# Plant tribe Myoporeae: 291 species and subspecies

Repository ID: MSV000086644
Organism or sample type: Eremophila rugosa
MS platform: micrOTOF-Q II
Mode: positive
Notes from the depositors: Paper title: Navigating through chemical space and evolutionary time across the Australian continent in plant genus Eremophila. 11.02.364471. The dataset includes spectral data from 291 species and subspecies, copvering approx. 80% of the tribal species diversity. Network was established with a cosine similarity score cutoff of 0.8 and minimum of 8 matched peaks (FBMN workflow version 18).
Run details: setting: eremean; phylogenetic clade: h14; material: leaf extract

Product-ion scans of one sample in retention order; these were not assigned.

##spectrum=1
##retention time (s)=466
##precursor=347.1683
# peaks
(329.1728 100)
(189.0554 81)
(207.0649 60)
(311.1618 45)
(330.1786 25)
(71.0476 19)
(109.1010 18)
(203.0719 18)
(255.1016 18)
(243.0972 14)
(187.0411 12)
(208.0726 12)
(190.0635 11)
(233.0796 11)

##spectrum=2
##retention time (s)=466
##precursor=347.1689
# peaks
(329.1734 100)
(189.0541 90)
(207.0672 50)
(311.1686 36)
(203.0685 29)
(109.1028 24)
(255.1026 19)
(330.1832 17)
(71.0502 15)
(231.1012 12)
(227.0702 12)
(127.1126 11)
(312.1841 11)
(285.1794 11)

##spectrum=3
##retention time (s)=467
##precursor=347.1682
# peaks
(189.0546 100)
(329.1747 76)
(207.0638 59)
(330.1772 27)
(311.1690 26)
(243.1087 25)
(109.1000 20)
(203.0699 19)
(127.1145 14)
(221.0801 13)
(255.1160 13)
(229.1196 12)
(71.0467 11)
(257.1398 11)

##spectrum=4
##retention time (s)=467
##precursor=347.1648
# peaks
(189.0543 100)
(329.1718 80)
(207.0643 39)
(311.1630 34)
(203.0707 27)
(109.1003 19)
(71.0476 19)
(243.1037 17)
(330.1869 16)
(201.0498 14)
(285.1797 14)
(187.0367 12)
(229.1209 12)
(231.0954 10)

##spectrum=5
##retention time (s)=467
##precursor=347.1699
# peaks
(189.0530 100)
(329.1750 77)
(207.0659 46)
(330.1768 23)
(203.0705 19)
(243.0984 15)
(127.1144 15)
(109.0988 14)
(123.1176 12)
(208.0743 12)
(311.1721 12)
(69.0687 11)
(190.0623 10)
(231.0984 10)

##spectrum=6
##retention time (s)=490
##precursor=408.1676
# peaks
(155.0701 100)
(187.0573 19)
(109.0262 18)
(85.0263 12)
(127.0396 11)
(205.0750 10)
(169.0900 8)
(156.0765 8)
(187.1069 7)
(145.0605 5)
(97.0288 5)
(71.0471 5)

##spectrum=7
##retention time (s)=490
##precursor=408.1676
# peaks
(155.0706 100)
(187.0589 20)
(127.0380 20)
(109.0302 12)
(156.0729 11)
(169.0847 8)
(145.0465 7)
(85.0269 6)
(97.0254 6)
(109.0632 6)
(108.0459 6)
(81.0328 5)
(128.0375 5)
(69.0325 5)

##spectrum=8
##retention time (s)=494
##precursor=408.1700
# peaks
(155.0696 100)
(187.0608 23)
(127.0387 19)
(169.0795 11)
(109.0299 11)
(85.0279 9)
(108.0451 7)
(156.0695 5)
(205.0671 5)
(97.0291 4)
(127.0749 3)
(109.0665 3)
(156.1204 3)
(81.0329 3)

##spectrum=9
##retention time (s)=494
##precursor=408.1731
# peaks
(155.0712 100)
(127.0408 21)
(187.0614 18)
(109.0300 16)
(85.0269 12)
(169.0873 7)
(81.0319 6)
(156.0781 5)
(69.0336 5)
(108.0427 5)
(205.0724 5)
(145.0504 5)
(109.0635 5)
(128.0403 5)

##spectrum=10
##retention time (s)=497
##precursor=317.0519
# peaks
(302.0432 100)
(303.0458 29)
(107.0928 8)

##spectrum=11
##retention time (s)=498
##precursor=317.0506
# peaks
(302.0416 100)
(274.0359 11)
(303.0516 9)
(239.1151 8)
(167.1147 8)
(315.1052 8)

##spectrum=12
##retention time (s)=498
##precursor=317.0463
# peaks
(302.0406 100)
(303.0499 10)
(284.1931 6)
(244.2140 6)
(194.0694 6)
(304.0463 5)

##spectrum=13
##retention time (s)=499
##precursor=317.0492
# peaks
(302.0423 100)
(303.0490 14)
(274.0428 10)
(304.0381 7)
(205.0693 6)

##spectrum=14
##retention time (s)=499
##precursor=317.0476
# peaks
(302.0387 100)
(303.0432 31)
(302.1609 7)
(167.9989 7)
(107.0835 7)
(274.0443 6)
(95.0814 6)
(287.0892 5)
(290.7265 5)
(189.0514 5)
(302.2050 5)
(216.0823 5)
(303.1042 5)
(191.0786 5)

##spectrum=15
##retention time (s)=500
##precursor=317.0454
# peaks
(302.0405 100)
(303.0505 11)
(304.0511 5)
(213.1676 5)
(168.0017 5)
(189.1031 5)
(275.0611 4)
(161.0966 4)

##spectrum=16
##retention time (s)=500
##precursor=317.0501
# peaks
(302.0397 100)
(303.0480 14)
(302.1710 4)

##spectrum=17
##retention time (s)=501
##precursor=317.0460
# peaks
(302.0420 100)
(303.0431 19)
(302.1680 5)
(274.0550 5)
(167.9999 5)
(93.0705 4)

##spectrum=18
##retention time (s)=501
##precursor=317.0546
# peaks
(302.0404 100)
(303.0462 14)
(140.9827 6)
(304.0417 6)
(95.1008 6)
(229.0931 5)
(241.2767 5)
(274.0528 5)

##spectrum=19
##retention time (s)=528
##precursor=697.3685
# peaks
(313.1791 100)
(257.1152 18)
(275.1185 15)
(191.0762 15)
(109.0983 15)
(331.1868 14)
(273.1510 13)
(314.1890 13)
(661.3630 10)
(331.2414 9)
(215.0808 8)
(315.1885 8)
(243.0951 8)
(332.1888 8)

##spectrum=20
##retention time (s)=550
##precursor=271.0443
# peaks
(153.0188 100)
(119.0482 31)
(111.0084 23)
(229.0422 22)
(215.0610 22)
(218.1105 18)

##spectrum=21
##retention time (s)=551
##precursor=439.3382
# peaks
(203.1802 100)
(191.1788 60)
(189.1637 39)
(205.1962 37)
(95.0867 31)
(121.1040 29)
(109.0998 27)
(149.1321 26)
(201.1640 25)
(135.1201 19)
(249.1838 18)
(204.1826 17)
(123.1180 15)
(107.0863 13)

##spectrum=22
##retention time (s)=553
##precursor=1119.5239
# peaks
(439.3544 100)
(325.1179 38)
(339.0935 34)
(321.0810 27)
(440.3622 24)
(163.0606 22)
(487.1634 14)
(326.1373 11)
(501.1651 11)
(145.0437 10)
(440.4330 10)
(483.1304 9)
(191.1769 6)
(303.0662 6)

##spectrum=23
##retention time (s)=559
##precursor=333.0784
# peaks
(183.0284 100)
(177.0544 28)
(168.0042 23)
(145.0286 14)
(187.1027 8)
(205.0882 8)
(229.1243 7)
(161.0902 7)
(184.0293 6)
(178.0546 6)
(215.0650 6)
(199.1049 6)
(243.1036 5)
(228.1414 4)

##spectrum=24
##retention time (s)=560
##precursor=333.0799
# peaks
(183.0282 100)
(177.0537 37)
(168.0056 26)
(145.0277 15)
(313.1812 10)
(197.0492 9)
(243.1018 7)
(184.0337 7)
(244.1008 6)
(258.1253 6)
(314.1919 5)
(189.0876 5)
(227.1405 5)
(228.1104 5)

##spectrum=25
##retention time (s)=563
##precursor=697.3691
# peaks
(313.1790 100)
(331.1884 38)
(257.1159 36)
(314.1819 20)
(243.1008 16)
(275.1289 14)
(332.1922 11)
(258.1179 4)
(295.1700 3)
(244.1055 3)
(229.0794 3)
(276.1310 2)
(95.0867 2)
(231.1058 2)

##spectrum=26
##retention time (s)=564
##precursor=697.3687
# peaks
(313.1781 100)
(257.1167 35)
(331.1882 33)
(314.1826 25)
(275.1248 18)
(243.1008 17)
(332.1945 6)
(205.0870 5)
(295.1694 4)
(258.1186 4)
(315.1861 3)
(276.1308 3)
(231.1039 3)
(244.1109 2)

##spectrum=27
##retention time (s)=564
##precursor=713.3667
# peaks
(313.1785 100)
(331.1882 70)
(329.1714 59)
(291.1605 20)
(314.1861 19)
(347.1801 19)
(257.1158 18)
(367.2057 17)
(243.0984 15)
(207.0654 15)
(330.1734 14)
(349.1960 14)
(349.2338 12)
(332.1912 9)

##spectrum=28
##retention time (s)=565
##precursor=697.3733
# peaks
(313.1802 100)
(331.1891 41)
(257.1136 37)
(314.1826 22)
(243.1021 21)
(275.1260 14)
(332.1958 8)
(258.1194 8)
(205.0876 6)
(315.1875 5)
(244.1067 4)
(276.1317 3)
(589.2964 3)
(333.2197 3)

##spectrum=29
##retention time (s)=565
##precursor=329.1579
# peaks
(243.1019 100)
(313.1793 79)
(257.1164 50)
(311.1627 31)
(199.1107 21)
(255.0987 20)
(315.0499 20)
(189.0537 19)
(203.0675 17)
(316.0564 16)
(81.0708 15)
(109.1003 12)
(67.0550 10)
(244.1020 10)

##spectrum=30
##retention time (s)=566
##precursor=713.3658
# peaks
(313.1813 100)
(329.1722 88)
(331.1882 73)
(347.1846 34)
(243.1025 33)
(314.1903 29)
(257.1170 28)
(330.1809 20)
(207.0658 14)
(348.1947 12)
(332.1999 12)
(275.1237 11)
(311.1667 10)
(331.2592 9)

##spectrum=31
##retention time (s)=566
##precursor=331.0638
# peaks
(243.1019 100)
(315.0472 92)
(313.1773 67)
(257.1180 57)
(316.0574 43)
(270.0509 28)
(244.1017 24)
(203.0730 21)
(255.1017 20)
(81.0700 19)
(311.1716 18)
(314.1922 18)
(239.1081 17)
(256.1086 17)

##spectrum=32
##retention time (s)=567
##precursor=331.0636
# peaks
(315.0508 100)
(316.0566 56)
(243.1015 48)
(270.0519 27)
(313.1774 25)
(203.0695 21)
(257.1141 20)
(311.1642 19)
(255.1000 17)
(109.1028 15)
(81.0702 11)
(287.0529 11)
(314.1831 10)
(312.1709 10)

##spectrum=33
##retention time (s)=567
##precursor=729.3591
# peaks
(329.1720 100)
(347.1870 37)
(330.1758 27)
(207.0679 19)
(348.1843 9)
(311.1616 9)
(273.1214 8)
(331.1897 7)
(109.0995 5)
(221.0801 5)
(289.1465 4)
(291.1555 4)
(274.1103 4)
(363.1848 4)

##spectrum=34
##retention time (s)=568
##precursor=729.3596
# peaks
(329.1730 100)
(347.1859 42)
(330.1779 22)
(207.0669 19)
(273.1202 15)
(289.1449 12)
(311.1627 9)
(109.1058 8)
(331.1956 8)
(291.1145 8)
(221.0828 6)
(348.1880 6)
(290.1396 4)
(312.1744 3)

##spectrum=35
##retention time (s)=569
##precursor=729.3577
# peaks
(329.1725 100)
(347.1868 27)
(330.1764 12)
(207.0658 12)
(289.1467 9)
(311.1598 9)
(273.1110 8)
(348.1924 7)
(331.1899 5)
(233.0781 4)
(349.1985 3)
(345.1620 3)
(221.0811 3)
(330.3450 3)

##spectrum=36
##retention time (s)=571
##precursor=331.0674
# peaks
(315.0493 100)
(316.0575 91)
(270.0501 56)
(255.0993 36)
(311.1689 31)
(109.0988 29)
(243.1000 28)
(313.1732 26)
(203.0728 23)
(317.0588 22)
(286.0410 20)
(287.0522 19)
(256.0998 19)
(189.0554 18)

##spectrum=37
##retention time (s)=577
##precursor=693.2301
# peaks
(657.2296 100)
(675.2442 84)
(535.1202 80)
(517.1124 58)
(639.2214 51)
(536.1243 47)
(658.2350 29)
(676.2599 28)
(658.3492 16)
(518.1150 16)
(640.2286 12)
(657.4022 12)
(583.1583 12)
(659.2497 11)

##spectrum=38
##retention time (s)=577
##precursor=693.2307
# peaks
(657.2376 100)
(535.1149 96)
(675.2388 64)
(639.2186 53)
(517.1148 42)
(658.2402 38)
(536.1347 35)
(676.2432 32)
(518.1122 16)
(640.1976 14)
(583.1406 12)
(677.2516 12)
(601.1719 12)
(549.1572 12)

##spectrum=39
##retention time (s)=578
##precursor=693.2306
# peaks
(535.1220 100)
(657.2362 89)
(675.2429 71)
(517.1205 56)
(639.2208 42)
(658.2340 37)
(676.2426 35)
(536.1289 31)
(640.2327 18)
(601.1724 18)
(518.1139 16)
(549.1490 14)
(577.1647 14)
(675.4107 11)

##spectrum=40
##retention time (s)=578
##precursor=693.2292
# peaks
(657.2361 100)
(535.1194 90)
(675.2466 73)
(517.1066 49)
(639.2162 44)
(658.2418 34)
(536.1216 32)
(676.2615 27)
(640.2253 26)
(639.3110 23)
(518.1184 14)
(601.1993 12)
(583.1604 11)
(557.1541 11)

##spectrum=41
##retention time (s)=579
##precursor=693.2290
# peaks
(535.1212 100)
(657.2414 98)
(675.2480 77)
(517.1082 62)
(676.2386 38)
(639.2136 37)
(658.2338 37)
(536.1312 31)
(601.1623 19)
(583.1578 18)
(577.1949 15)
(109.0999 13)
(549.1318 13)
(639.3347 12)

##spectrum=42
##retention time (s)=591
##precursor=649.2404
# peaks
(491.1315 100)
(613.2458 70)
(631.2595 50)
(492.1357 47)
(614.2405 38)
(557.1861 26)
(614.2955 22)
(632.2495 16)
(558.1903 15)
(505.1411 12)
(521.1421 12)
(493.1300 10)
(532.1547 9)
(109.0993 8)

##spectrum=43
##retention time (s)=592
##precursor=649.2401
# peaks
(491.1306 100)
(613.2460 61)
(631.2538 47)
(614.2475 27)
(557.1847 24)
(492.1328 20)
(632.2601 20)
(521.1420 14)
(505.1513 9)
(558.1774 9)
(505.2278 7)
(615.2604 7)
(493.1460 7)
(531.1585 6)

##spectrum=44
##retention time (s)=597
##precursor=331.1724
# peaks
(316.0575 100)
(257.1168 64)
(313.1781 53)
(123.1168 48)
(213.1259 43)
(205.0836 40)
(269.1897 38)
(311.1618 38)
(177.0528 31)
(95.0839 29)
(109.1009 24)
(161.0953 24)
(171.0812 22)
(199.1101 21)

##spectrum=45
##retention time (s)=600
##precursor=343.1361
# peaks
(244.0733 100)
(231.0645 47)
(95.0849 37)
(243.0664 36)
(325.1433 30)
(245.0780 26)
(257.0811 11)
(81.0705 10)
(279.1380 9)
(216.0819 8)
(232.0665 7)
(246.0859 7)
(230.0612 6)
(307.1135 6)

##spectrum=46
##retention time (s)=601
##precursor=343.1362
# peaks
(244.0736 100)
(231.0669 47)
(243.0645 35)
(325.1422 26)
(95.0862 26)
(245.0794 20)
(232.0675 12)
(326.1559 9)
(96.0896 6)
(227.0666 6)
(279.1444 5)
(79.0533 5)
(81.0687 4)
(227.1043 4)

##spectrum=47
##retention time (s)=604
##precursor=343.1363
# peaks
(244.0725 100)
(231.0627 42)
(243.0650 37)
(325.1393 27)
(95.0862 24)
(245.0767 19)
(279.1403 5)
(307.1281 5)
(326.1416 5)
(215.0728 5)
(232.0683 4)
(257.0825 4)
(246.0757 4)
(67.0553 3)

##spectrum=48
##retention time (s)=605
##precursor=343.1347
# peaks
(244.0730 100)
(231.0643 50)
(95.0868 35)
(243.0662 29)
(325.1415 23)
(245.0774 22)
(279.1334 8)
(81.0684 7)
(326.1385 7)
(232.0653 5)
(227.1051 5)
(269.0838 5)
(307.1321 4)
(215.0724 4)

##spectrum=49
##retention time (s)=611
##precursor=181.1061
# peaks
(107.0848 100)
(93.0704 73)
(135.1173 68)
(121.1011 51)
(95.0854 50)
(79.0550 42)
(163.1113 40)
(91.0551 40)
(105.0707 38)
(81.0696 28)
(145.1009 25)
(121.0637 21)
(67.0555 20)
(119.0848 18)

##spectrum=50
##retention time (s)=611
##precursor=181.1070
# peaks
(107.0854 100)
(93.0700 77)
(135.1163 47)
(121.1009 39)
(91.0544 32)
(79.0543 27)
(145.1026 21)
(95.0873 20)
(105.0680 19)
(119.0851 18)
(77.0389 16)
(121.0629 15)
(81.0685 15)
(163.1104 14)

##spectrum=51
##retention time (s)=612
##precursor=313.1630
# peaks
(269.1898 100)
(239.1071 51)
(161.0980 46)
(270.1904 39)
(295.1726 29)
(213.1305 29)
(171.0812 28)
(185.0947 28)
(211.1071 24)
(189.0892 23)
(225.0869 22)
(147.0821 21)
(253.1465 20)
(159.0801 20)

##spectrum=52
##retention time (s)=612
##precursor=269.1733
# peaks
(213.1270 100)
(227.1439 80)
(199.1136 54)
(185.0957 42)
(214.1352 41)
(171.0843 41)
(225.1231 36)
(159.0761 25)
(201.1370 23)
(173.0887 23)
(184.0937 22)
(170.1281 21)
(241.1624 16)
(198.1086 16)

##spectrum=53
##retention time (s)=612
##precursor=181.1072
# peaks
(107.0852 100)
(93.0694 87)
(135.1171 74)
(121.1004 46)
(95.0862 42)
(91.0546 38)
(105.0711 36)
(79.0538 30)
(77.0381 24)
(163.1143 23)
(81.0700 20)
(119.0851 17)
(145.1009 15)
(69.0699 13)

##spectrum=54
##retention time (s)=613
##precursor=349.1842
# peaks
(269.1902 100)
(213.1278 24)
(295.1710 22)
(270.1925 19)
(161.0975 18)
(205.0851 17)
(189.0913 17)
(201.1275 17)
(313.1833 14)
(239.1052 14)
(267.1757 14)
(171.0812 14)
(199.1108 11)
(257.1160 10)

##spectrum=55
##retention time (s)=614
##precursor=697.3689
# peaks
(313.1800 100)
(269.1908 88)
(331.1909 32)
(270.1931 18)
(314.1838 17)
(349.2028 11)
(273.1489 11)
(332.1931 8)
(205.0870 3)
(295.1703 3)
(257.1182 3)
(350.2021 3)
(315.1803 2)
(274.1559 2)

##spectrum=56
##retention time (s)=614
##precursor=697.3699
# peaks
(313.1799 100)
(269.1909 87)
(331.1906 30)
(314.1863 22)
(270.1931 16)
(349.2027 10)
(273.1483 9)
(332.1950 9)
(295.1740 4)
(257.1159 3)
(257.1934 2)
(350.2149 2)
(274.1460 2)
(285.1901 2)

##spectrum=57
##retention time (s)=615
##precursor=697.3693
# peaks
(269.1897 100)
(313.1794 90)
(331.1888 31)
(270.1926 20)
(314.1839 18)
(273.1484 14)
(349.2021 10)
(332.1971 7)
(257.1164 4)
(295.1655 4)
(285.1871 3)
(243.1003 2)
(350.2068 2)
(274.1514 2)

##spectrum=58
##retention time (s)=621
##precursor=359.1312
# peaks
(231.0639 100)
(95.0847 76)
(325.1430 20)
(245.0789 18)
(232.0716 17)
(307.1295 14)
(326.1508 10)
(243.0630 10)
(279.1379 8)
(309.1278 8)
(205.0487 8)
(255.0569 7)
(230.0528 7)
(241.0885 7)

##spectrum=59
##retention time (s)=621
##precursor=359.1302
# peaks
(231.0642 100)
(95.0861 83)
(245.0812 18)
(325.1458 16)
(232.0656 16)
(279.1316 8)
(307.1373 7)
(67.0549 7)
(96.0897 7)
(83.0140 7)
(93.0671 6)
(244.0761 6)
(308.1262 6)
(227.0628 6)

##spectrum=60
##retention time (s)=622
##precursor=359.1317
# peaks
(231.0650 100)
(95.0862 65)
(232.0633 20)
(325.1364 18)
(245.0800 15)
(326.1659 11)
(307.1328 11)
(244.0691 8)
(230.0541 7)
(96.0920 7)
(279.1347 7)
(69.0709 6)
(230.0982 6)
(67.0499 6)

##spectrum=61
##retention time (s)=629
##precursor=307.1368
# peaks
(271.1319 100)
(215.0713 92)
(227.1444 54)
(171.0784 47)
(191.0700 46)
(189.0524 42)
(289.1418 39)
(185.0953 32)
(272.1332 27)
(81.0707 24)
(253.1246 20)
(216.0743 20)
(201.0584 20)
(147.0806 19)

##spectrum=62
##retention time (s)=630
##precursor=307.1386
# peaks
(271.1330 100)
(215.0700 63)
(227.1420 36)
(171.0820 35)
(191.0714 33)
(289.1482 31)
(185.0965 29)
(229.0837 20)
(189.0546 19)
(159.0809 19)
(199.1105 18)
(203.0695 18)
(272.1367 16)
(81.0692 16)

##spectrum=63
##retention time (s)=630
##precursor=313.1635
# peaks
(239.1050 100)
(257.1141 77)
(171.0789 60)
(161.0973 50)
(213.1281 41)
(269.1883 38)
(201.1277 28)
(159.0809 27)
(211.1147 25)
(185.0954 22)
(255.1403 20)
(147.0819 20)
(240.1116 17)
(253.1203 17)

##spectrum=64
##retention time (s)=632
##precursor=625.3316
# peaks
(313.1788 100)
(314.1824 22)
(269.1889 13)
(315.1836 4)
(314.2700 3)
(270.1936 3)
(257.1219 3)
(239.1079 3)
(473.4800 2)
(395.7728 2)
(203.0923 2)
(313.3409 2)
(357.1850 2)
(589.3669 2)

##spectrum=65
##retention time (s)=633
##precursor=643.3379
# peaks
(313.1782 100)
(314.1822 22)
(269.1902 12)
(257.1157 6)
(270.1943 3)
(315.1999 2)
(296.1649 2)
(295.1669 2)
(255.1416 2)
(219.1521 2)
(301.2430 2)

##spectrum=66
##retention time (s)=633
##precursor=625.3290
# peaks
(313.1801 100)
(314.1847 17)
(269.1894 10)
(257.1155 6)
(315.1843 4)
(239.1039 4)
(255.1345 3)
(213.1210 2)
(295.1675 2)
(269.2763 1)
(315.2719 1)
(270.1927 1)
(589.3678 1)
(258.1169 1)

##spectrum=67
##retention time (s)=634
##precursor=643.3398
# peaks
(313.1794 100)
(314.1810 20)
(269.1904 15)
(257.1192 7)
(315.1852 4)
(295.1721 3)
(255.1491 3)
(239.0997 2)
(313.3331 2)
(396.2993 2)
(302.2341 2)
(301.2138 2)
(325.1530 2)

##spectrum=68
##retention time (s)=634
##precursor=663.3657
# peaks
(313.1782 100)
(314.1826 22)
(315.1943 12)
(269.1906 7)
(333.2044 4)
(334.2073 4)
(257.1158 3)
(316.2067 2)
(313.3004 2)
(295.1752 2)
(442.1472 1)
(324.1730 1)
(317.1969 1)
(351.2533 1)

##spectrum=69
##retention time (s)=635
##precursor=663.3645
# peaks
(313.1804 100)
(314.1819 27)
(315.1912 18)
(269.1897 11)
(333.2114 10)
(316.2018 5)
(270.1837 4)
(257.1118 3)
(299.2001 3)
(245.1642 2)
(472.2431 2)

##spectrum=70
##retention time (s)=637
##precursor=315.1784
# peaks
(161.0975 100)
(239.1061 55)
(215.1406 52)
(147.0793 47)
(189.0954 44)
(257.1171 42)
(171.0799 41)
(213.1271 35)
(201.1301 31)
(240.1058 29)
(173.0937 28)
(159.0821 28)
(269.1888 24)
(145.0634 23)

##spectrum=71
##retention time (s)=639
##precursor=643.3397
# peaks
(313.1799 100)
(314.1861 23)
(269.1920 11)
(257.1173 5)
(315.2117 2)
(255.1516 2)
(295.1695 2)
(270.1937 2)
(315.1605 2)
(256.2078 2)
(258.1266 2)
(626.5669 1)
(616.2178 1)

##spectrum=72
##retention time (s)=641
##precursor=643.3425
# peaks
(313.1788 100)
(314.1837 23)
(269.1920 11)
(257.1245 4)
(315.1994 2)
(258.1164 2)
(295.1650 2)
(256.1315 2)
(239.1039 1)
(271.1337 1)
(269.2673 1)
(258.1695 1)

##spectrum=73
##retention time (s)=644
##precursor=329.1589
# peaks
(311.1618 100)
(189.0877 50)
(161.0960 38)
(187.1126 28)
(312.1738 24)
(203.1046 18)
(107.0854 17)
(187.0780 16)
(201.1237 15)
(243.1384 15)
(159.0853 14)
(231.1000 14)
(229.1243 12)
(207.1064 12)

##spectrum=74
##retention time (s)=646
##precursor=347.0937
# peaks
(197.0448 100)
(177.0533 17)
(182.0214 16)
(198.0456 9)
(205.0897 7)
(241.1212 6)
(145.0278 6)
(181.0452 5)
(183.0251 5)
(203.0668 5)
(95.0554 5)
(189.0918 5)
(283.1603 5)
(247.0988 4)

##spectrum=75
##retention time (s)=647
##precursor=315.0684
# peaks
(282.0502 100)
(254.0576 54)
(300.0663 43)
(161.0957 30)
(283.0558 25)
(203.0709 15)
(159.0817 14)
(205.0789 12)
(147.0799 11)
(213.1265 11)
(301.0722 11)
(239.1051 10)
(171.0883 9)
(313.1666 9)

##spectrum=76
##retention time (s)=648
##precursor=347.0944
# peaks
(197.0451 100)
(177.0517 18)
(198.0460 18)
(182.0258 10)
(347.0984 10)
(183.0569 6)
(145.0313 5)
(207.0934 5)
(219.0588 5)
(271.1313 5)
(117.0295 4)
(200.0218 4)
(255.1022 4)
(295.1727 4)

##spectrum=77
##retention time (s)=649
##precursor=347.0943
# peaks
(197.0453 100)
(177.0518 19)
(182.0195 11)
(189.0531 8)
(198.0469 8)
(95.0459 7)
(327.1909 6)
(145.0268 6)
(229.1455 6)
(123.0750 5)
(199.1112 5)
(205.0766 5)
(183.0373 5)
(210.0848 5)

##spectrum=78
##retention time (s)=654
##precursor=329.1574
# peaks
(187.0754 100)
(243.1393 78)
(173.0604 48)
(273.1119 23)
(159.0782 21)
(259.0970 21)
(213.0908 18)
(255.1340 17)
(188.0785 16)
(201.0878 16)
(161.0940 14)
(145.0658 13)
(160.0882 12)
(244.1425 12)

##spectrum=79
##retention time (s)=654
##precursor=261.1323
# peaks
(161.0966 100)
(187.0763 50)
(205.0845 45)
(133.0659 21)
(173.0578 21)
(147.0790 20)
(177.0563 16)
(162.1013 15)
(243.1414 15)
(191.0683 14)
(159.0777 8)
(173.1006 7)
(171.1106 6)
(91.0491 6)

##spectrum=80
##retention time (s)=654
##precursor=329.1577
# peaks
(187.0749 100)
(243.1389 86)
(173.0596 42)
(273.1134 27)
(213.0885 23)
(259.0945 20)
(159.0819 15)
(201.0896 14)
(107.0846 14)
(160.0839 13)
(215.1450 13)
(255.1329 13)
(188.0810 12)
(146.0734 11)

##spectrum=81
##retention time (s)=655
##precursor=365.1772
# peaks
(161.0969 100)
(205.0863 71)
(187.0799 36)
(269.2010 29)
(133.0641 28)
(191.0684 24)
(147.0774 21)
(271.2060 17)
(206.0879 16)
(315.1859 15)
(159.0796 15)
(213.1235 14)
(199.0742 14)
(185.0959 14)

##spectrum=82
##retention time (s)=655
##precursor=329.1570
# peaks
(187.0766 100)
(243.1374 87)
(173.0591 50)
(173.0890 23)
(273.1117 21)
(159.0776 18)
(259.0999 18)
(188.0770 16)
(213.0931 16)
(160.0900 16)
(201.0929 16)
(185.0927 15)
(244.1395 13)
(215.1420 13)

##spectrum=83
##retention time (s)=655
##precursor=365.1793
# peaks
(161.0969 100)
(205.0880 51)
(187.0737 38)
(147.0798 38)
(159.0788 27)
(191.0705 26)
(315.1964 22)
(269.1885 20)
(173.0576 19)
(133.0606 17)
(177.0570 16)
(162.0961 14)
(243.1373 13)
(313.1832 12)

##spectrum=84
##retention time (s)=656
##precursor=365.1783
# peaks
(161.0963 100)
(205.0853 68)
(187.0746 32)
(147.0851 19)
(191.0731 15)
(189.0902 13)
(313.1907 13)
(269.1888 13)
(206.0880 13)
(177.0531 12)
(133.0659 12)
(213.1313 12)
(243.1332 11)
(271.1945 11)

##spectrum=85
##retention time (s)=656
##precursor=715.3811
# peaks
(315.1951 100)
(333.2027 56)
(205.0839 24)
(217.1552 19)
(316.2032 15)
(261.1496 13)
(334.2091 10)
(243.1402 8)
(273.1477 6)
(161.1009 6)
(191.0684 6)
(313.1856 6)
(316.2680 5)
(331.1909 5)

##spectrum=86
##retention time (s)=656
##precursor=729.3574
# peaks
(205.0863 100)
(261.1495 56)
(217.1600 41)
(329.1759 36)
(161.0945 34)
(191.0686 18)
(243.1421 18)
(177.0581 14)
(365.1931 12)
(273.1527 11)
(218.1632 10)
(262.1514 9)
(347.1784 9)
(206.0866 9)

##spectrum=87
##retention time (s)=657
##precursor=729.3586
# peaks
(205.0859 100)
(217.1584 77)
(161.0945 53)
(261.1469 52)
(329.1736 32)
(191.0696 30)
(243.1370 29)
(347.1819 14)
(206.0908 12)
(147.0772 11)
(177.0532 11)
(262.1532 11)
(313.1846 10)
(273.1505 9)

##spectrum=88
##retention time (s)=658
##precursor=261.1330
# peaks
(161.0954 100)
(187.0745 53)
(133.0635 35)
(205.0873 26)
(147.0804 19)
(177.0593 13)
(162.0990 13)
(145.0641 11)
(206.0954 11)
(243.1395 11)
(188.0813 10)
(191.0773 9)
(131.0850 9)
(148.0815 8)

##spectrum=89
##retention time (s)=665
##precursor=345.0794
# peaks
(330.0735 100)
(331.0733 16)
(312.0591 13)
(284.0686 13)
(311.1607 9)
(271.1294 8)
(293.1498 7)
(259.1318 6)
(329.1854 5)
(241.1179 4)
(329.0610 4)
(243.1422 4)
(265.1720 3)
(283.1656 3)

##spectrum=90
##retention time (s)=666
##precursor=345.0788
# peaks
(330.0729 100)
(312.0611 17)
(331.0729 16)
(284.0685 10)
(271.1340 6)
(311.1627 4)
(329.0671 4)
(313.0562 4)
(332.0798 4)
(243.1405 3)
(329.1760 3)
(315.0402 2)
(283.1769 2)
(168.0012 2)

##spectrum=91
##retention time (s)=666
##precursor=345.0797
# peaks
(330.0724 100)
(312.0625 18)
(331.0728 16)
(284.0672 9)
(329.0623 6)
(313.0699 4)
(332.0795 3)
(271.1338 3)
(315.0587 2)
(265.1539 2)
(168.0042 2)
(285.0801 2)
(311.1627 2)
(169.0163 2)
